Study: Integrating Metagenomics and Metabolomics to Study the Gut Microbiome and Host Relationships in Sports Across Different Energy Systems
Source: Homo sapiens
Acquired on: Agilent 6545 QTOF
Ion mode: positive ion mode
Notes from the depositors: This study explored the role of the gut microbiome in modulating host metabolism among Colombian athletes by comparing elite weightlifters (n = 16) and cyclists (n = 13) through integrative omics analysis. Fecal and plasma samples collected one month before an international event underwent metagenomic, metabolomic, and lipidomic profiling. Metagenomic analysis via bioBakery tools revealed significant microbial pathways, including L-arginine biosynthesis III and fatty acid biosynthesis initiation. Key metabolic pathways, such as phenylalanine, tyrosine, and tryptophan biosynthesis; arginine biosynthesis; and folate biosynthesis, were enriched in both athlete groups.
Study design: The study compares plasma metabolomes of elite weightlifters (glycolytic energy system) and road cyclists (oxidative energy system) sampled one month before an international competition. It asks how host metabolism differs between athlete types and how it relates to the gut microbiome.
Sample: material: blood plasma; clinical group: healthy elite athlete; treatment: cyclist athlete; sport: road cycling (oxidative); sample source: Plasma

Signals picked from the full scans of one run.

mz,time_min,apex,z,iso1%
533.786,11.72,2.2e3,-,-
578.257,11.72,2.0e3,-,-
475.222,11.72,1.9e3,-,-
1066.655,11.72,1.6e3,-,-
830.501,11.72,1.5e3,-,-
783.336,11.72,1.4e3,-,-
551.264,11.72,1.4e3,-,-
339.290,11.73,7.1e3,1,27
663.243,11.73,4.2e3,1,27
1017.689,11.73,3.6e3,-,-
618.248,11.73,3.2e3,1,63
579.263,11.73,3.1e3,-,-
540.308,11.73,2.6e3,-,-
805.318,11.73,1.4e3,-,-
863.323,11.73,1.4e3,-,-
634.222,11.73,1.3e3,-,-
59.930,11.73,1.2e3,-,-
602.265,11.73,1.1e3,-,-
585.229,11.75,5.8e3,1,47
606.297,11.75,3.3e3,1,25
653.218,11.75,3.0e3,-,-
643.187,11.75,2.0e3,-,-
105.935,11.75,1.7e3,-,-
616.286,11.75,1.5e3,1,59
645.185,11.75,1.4e3,-,-
655.213,11.75,1.4e3,-,-
634.293,11.77,4.4e3,-,-
85.941,11.77,2.1e3,-,-
748.542,11.77,2.0e3,-,-
184.111,11.78,2.9e3,-,-
786.653,11.78,2.5e3,-,-
704.516,11.78,1.9e3,-,-
547.403,11.78,1.5e3,-,-
528.309,11.80,6.8e3,1,33
621.274,11.80,6.7e3,1,37
1043.705,11.80,6.1e3,-,-
479.325,11.80,5.3e3,-,-
240.269,11.80,5.2e3,-,-
564.319,11.80,4.3e3,-,-
611.245,11.80,3.5e3,1,50
644.261,11.80,3.1e3,1,60
660.491,11.80,2.5e3,1,54
605.279,11.80,2.3e3,-,-
485.263,11.80,2.2e3,-,-
534.355,11.80,2.0e3,-,-
632.312,11.80,2.0e3,-,-
624.280,11.80,1.5e3,-,-
604.271,11.80,1.4e3,-,-
867.358,11.80,1.3e3,-,-
590.331,11.80,1.3e3,-,-
1042.652,11.80,1.3e3,-,-
1070.597,11.80,1.2e3,-,-
258.243,11.80,1.1e3,-,-
660.307,11.82,2.3e3,-,-
689.260,11.82,2.0e3,-,-
430.372,11.82,1.9e3,-,-
616.463,11.83,2.9e3,-,-
321.243,11.83,1.4e3,-,-
195.122,11.83,1.3e3,-,-
78.997,11.85,3.5e3,-,-
572.437,11.85,3.1e3,1,29
90.948,11.85,3.0e3,-,-
316.285,11.85,2.3e3,-,-
592.337,11.85,1.8e3,-,-
221.117,11.85,1.3e3,-,-
528.411,11.87,3.2e3,1,36
161.096,11.87,2.2e3,-,-
568.428,11.87,1.8e3,-,-
141.114,11.87,1.7e3,-,-
105.070,11.87,1.6e3,-,-
132.102,11.87,1.2e3,-,-
135.044,11.88,5.9e3,1,14
484.385,11.88,2.9e3,1,28
379.306,11.88,2.1e3,-,-
333.147,11.88,1.5e3,-,-
135.117,11.88,1.4e3,-,-
335.279,11.88,1.3e3,-,-
440.359,11.90,2.3e3,-,-
283.263,11.90,1.6e3,-,-
644.459,11.90,1.4e3,-,-
133.101,11.90,1.2e3,-,-
581.309,11.92,7.1e3,1,43
585.375,11.92,1.4e3,-,-
107.086,11.92,1.3e3,-,-
158.154,11.92,1.1e3,-,-
346.010,11.93,1.5e3,-,-
121.028,11.93,1.4e3,-,-
150.027,11.93,1.3e3,-,-
150.113,11.93,1.3e3,-,-
263.239,11.93,1.2e3,-,-
230.249,11.93,1.2e3,-,-
540.367,11.95,7.7e3,1,27
428.373,11.95,5.8e3,1,42
219.174,11.95,3.4e3,-,-
440.315,11.95,2.0e3,-,-
447.350,11.95,1.4e3,-,-
243.006,11.95,1.3e3,-,-
569.431,11.95,1.2e3,-,-
227.202,11.95,1.2e3,-,-
228.269,11.97,1.5e3,-,-
